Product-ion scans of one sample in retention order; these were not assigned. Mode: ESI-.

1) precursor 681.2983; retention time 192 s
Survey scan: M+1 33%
60.9831 44
78.9580 100
84.8910 22
337.9596 21
391.8380 23
681.2940 37

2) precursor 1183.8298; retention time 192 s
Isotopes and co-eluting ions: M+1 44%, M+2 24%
302.2313 100
327.3853 83
395.6804 79
409.1143 73
787.1986 81

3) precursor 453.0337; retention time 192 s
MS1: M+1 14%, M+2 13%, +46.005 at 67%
59.0785 7
60.9791 6
60.9821 13
92.9943 8
95.9819 7
143.0106 26
213.0149 55
227.9871 7
228.2564 7
239.0131 8
255.2329 7
392.9902 6
408.1078 7
453.0348 100

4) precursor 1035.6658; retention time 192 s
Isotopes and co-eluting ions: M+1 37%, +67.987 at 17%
215.0869 38
215.1116 100
255.2331 85
480.3095 47
503.9349 20

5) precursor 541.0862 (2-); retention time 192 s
78.9579 6
152.9954 3
168.0426 2
213.0141 2
215.1022 2
224.0689 11
242.0798 2
255.2329 100
256.2362 20
480.3096 13
481.3121 5
497.0949 3

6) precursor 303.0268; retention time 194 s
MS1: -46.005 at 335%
63.9600 10
216.9910 17
257.0218 100
262.9933 21
282.9828 36

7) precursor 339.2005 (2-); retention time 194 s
51.3258 3
53.2596 2
60.9337 6
61.8437 2
69.1446 3
130.5558 2
140.4772 2
153.4873 3
183.0119 11
214.9565 20
278.9853 4
290.9864 4
298.9917 3
318.9818 3
339.2000 100

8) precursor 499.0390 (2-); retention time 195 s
53.0238 11
60.6261 22
65.3690 12
67.5575 12
71.3375 11
75.3704 11
143.5057 12
218.9498 27
233.9792 13
453.0353 100
466.1455 12
502.9090 11

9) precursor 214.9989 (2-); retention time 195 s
60.9639 32
76.0762 18
76.4960 15
79.9339 13
95.3519 15
122.8932 20
125.8727 17
128.9948 28
166.9919 65
186.8977 15
193.5881 14
194.9868 100
195.0064 29

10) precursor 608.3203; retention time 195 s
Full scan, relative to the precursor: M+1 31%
60.9792 89
60.9823 44
112.9847 100
167.1940 50
173.0772 39
244.2706 58

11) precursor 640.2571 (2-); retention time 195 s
56.3164 27
58.6958 34
60.9777 36
78.0308 30
78.9578 100
179.8143 36
302.2385 62
536.2419 69

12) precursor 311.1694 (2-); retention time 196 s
60.8686 2
61.0058 1
63.7032 1
76.2579 1
79.9565 1
124.2679 1
125.3342 1
152.0771 1
183.0119 9
184.0197 1
215.2342 8
250.9930 2
290.9841 6
311.1693 100

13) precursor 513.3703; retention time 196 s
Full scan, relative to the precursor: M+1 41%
62.9188 3
78.9580 9
108.1186 3
155.8470 3
168.0427 4
218.9510 9
220.0904 3
224.0705 10
235.8111 3
288.2932 100
458.8205 3

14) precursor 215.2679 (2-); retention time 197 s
52.8332 14
57.6060 13
60.6255 21
96.9597 13
112.7993 18
125.8727 25
128.9949 15
166.9925 64
194.9887 100
195.0067 29
202.6831 15
218.9366 29
218.9573 19
270.3199 14
324.0544 16
391.4052 14
396.3291 15

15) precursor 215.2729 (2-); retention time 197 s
55.2212 14
60.6242 18
66.1836 15
83.5816 17
83.9152 14
100.2244 16
110.8104 14
116.6811 17
125.8721 36
128.9962 22
166.9925 65
194.9877 100
195.0056 24
218.9357 48
298.3449 15

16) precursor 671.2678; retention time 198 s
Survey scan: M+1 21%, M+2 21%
61.9996 100
70.0092 80
84.8716 83
143.8199 93
407.6950 94

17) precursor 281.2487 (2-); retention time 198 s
60.6758 3
76.2865 2
89.4726 2
98.0869 2
124.7977 2
197.6682 3
203.6942 3
204.9886 3
214.9923 2
217.5007 9
232.9829 3
240.9884 14
260.9989 12
281.2487 100

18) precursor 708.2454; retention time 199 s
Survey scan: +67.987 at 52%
60.9820 100
173.0996 45
191.1762 46
298.2570 51
302.2396 65
338.4184 54
343.0611 52
453.0706 51
569.8608 56
627.8354 55
661.6143 54
688.6533 58

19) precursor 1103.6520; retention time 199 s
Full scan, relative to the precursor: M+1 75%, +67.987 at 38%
82.9132 62
120.0670 60
168.0544 74
202.2533 65
292.3645 72
302.2389 100
493.8069 73
1032.5472 91

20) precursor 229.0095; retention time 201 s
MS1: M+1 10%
229.0090 100

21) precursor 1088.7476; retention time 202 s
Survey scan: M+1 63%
107.9201 37
143.1185 55
155.0813 78
186.1231 55
197.1282 98
205.9604 37
217.9593 100
256.2030 47
282.1842 42
893.6174 46
1088.7577 57

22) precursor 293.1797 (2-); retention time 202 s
60.9858 2
65.1676 1
92.9944 1
96.9590 56
123.9105 1
193.1596 5
220.4625 2
228.0253 1
229.0287 4
242.9847 2
252.9890 3
272.9962 3
293.1793 100

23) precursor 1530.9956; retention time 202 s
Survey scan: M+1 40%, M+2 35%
124.9837 15
134.3211 13
173.4086 15
189.0728 15
255.2330 100
302.2370 56
361.9387 16
480.3077 39
710.8922 30
975.7738 16

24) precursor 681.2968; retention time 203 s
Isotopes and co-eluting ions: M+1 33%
60.9827 21
78.9579 100
223.2258 13
326.8831 13
549.4304 15
681.2923 22

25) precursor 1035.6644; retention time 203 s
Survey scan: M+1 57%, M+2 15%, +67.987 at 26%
207.1156 8
224.0686 15
255.2330 100
302.1829 14
480.3092 41
592.1987 7
706.7603 9
727.6233 7
941.5397 9

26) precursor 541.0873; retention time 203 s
78.9578 6
152.9948 2
168.0421 3
224.0690 10
242.0787 2
255.2329 100
256.2363 21
480.3099 14
481.3133 5

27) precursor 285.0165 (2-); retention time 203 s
56.4103 7
56.7793 7
60.6793 11
61.7213 6
66.2738 7
124.0999 7
125.0725 8
135.1792 6
139.3172 7
178.9919 13
216.9886 17
217.4321 28
217.4549 10
219.1048 7
244.9843 22
257.0218 100
264.9896 31

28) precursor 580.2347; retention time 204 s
78.9580 100
210.0542 30
224.0687 41
255.2332 14
265.9896 7
314.0101 10
389.0199 7
536.2454 21

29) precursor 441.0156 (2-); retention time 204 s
51.4648 5
53.4899 3
59.3131 3
60.6257 5
75.1915 4
96.9585 7
134.5223 4
152.9043 4
218.9596 7
271.8518 4
441.0160 100

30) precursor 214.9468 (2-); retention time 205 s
54.0543 14
57.3264 16
60.6240 17
60.6271 17
73.2461 14
128.9944 32
129.0801 15
164.9948 18
166.9917 71
183.7601 16
186.9991 16
194.9868 100
195.0055 34
218.9601 28
232.0336 15

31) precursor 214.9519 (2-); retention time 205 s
54.1916 15
60.9797 34
65.7820 14
89.8292 12
107.8232 14
120.2933 14
128.9945 17
141.0293 15
157.5848 13
166.9921 59
176.1118 14
186.9997 13
194.9872 100
195.0065 29
197.1183 25

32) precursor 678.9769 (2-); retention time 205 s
55.3005 22
60.9755 34
60.9783 34
96.8254 20
117.7077 21
125.3846 23
166.9921 100
172.5987 22
183.4731 23
314.9876 31
696.5001 28

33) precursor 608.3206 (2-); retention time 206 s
54.2429 21
54.4637 22
59.4527 22
60.9824 48
70.3678 21
71.6533 24
78.7042 21
81.7333 21
101.1289 20
112.9847 100
150.3093 24
241.9076 23
284.4751 24
426.1634 28
511.9316 24

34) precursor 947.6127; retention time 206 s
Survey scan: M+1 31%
255.2321 100
270.7576 18
302.1903 20
452.2769 20
482.4896 18
505.1830 17
754.8331 26

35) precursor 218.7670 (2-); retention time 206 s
59.5666 20
60.2580 17
60.6274 26
62.6509 21
134.5392 23
150.7784 19
154.9916 29
170.9867 56
178.9924 74
190.5490 21
190.9902 37
198.9810 75
198.9992 100
199.0163 21

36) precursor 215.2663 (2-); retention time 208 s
51.5489 14
53.1046 14
55.0135 16
60.6242 18
82.1172 15
116.9946 22
125.8725 15
128.9947 18
136.5430 14
166.9916 86
175.0000 16
189.6947 15
194.9868 100
195.0056 25
218.9235 30
218.9442 20
291.2852 15

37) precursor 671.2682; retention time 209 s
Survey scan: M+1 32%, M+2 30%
96.8891 87
138.8360 100
147.0403 80
566.4850 97

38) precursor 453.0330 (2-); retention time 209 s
78.9580 7
140.0106 5
143.0106 2
196.0375 11
213.0142 4
216.5123 3
255.2329 100
256.2362 23
453.0345 9

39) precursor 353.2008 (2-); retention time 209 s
57.2233 4
60.7308 6
67.7829 3
76.2663 4
96.9590 36
120.9389 4
122.9751 4
157.1676 4
198.1184 4
216.5095 18
312.9902 6
353.2003 100

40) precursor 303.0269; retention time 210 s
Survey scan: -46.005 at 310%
72.0020 10
79.9393 9
90.1091 11
216.9889 23
257.0209 100
262.9943 23
282.9788 23

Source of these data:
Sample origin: Mus musculus
Mass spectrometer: Thermo Q Exactive HF-X Orbitrap
Preparation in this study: Flash-frozen liver crushed, extracted with water/methanol/MTBE with EquiSplash internal standard, reconstituted in IPA; RP C18 BEH LC, positive/negative switching, top 5 DDA on Q Exactive.
Run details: strain: C57BL/6J; material: liver; extract: water/methanol/MTBE liquid-liquid partition; genotype: p53 K316P mutant; method: reversed phase C18 lipidomics, positive/negative switching
Title: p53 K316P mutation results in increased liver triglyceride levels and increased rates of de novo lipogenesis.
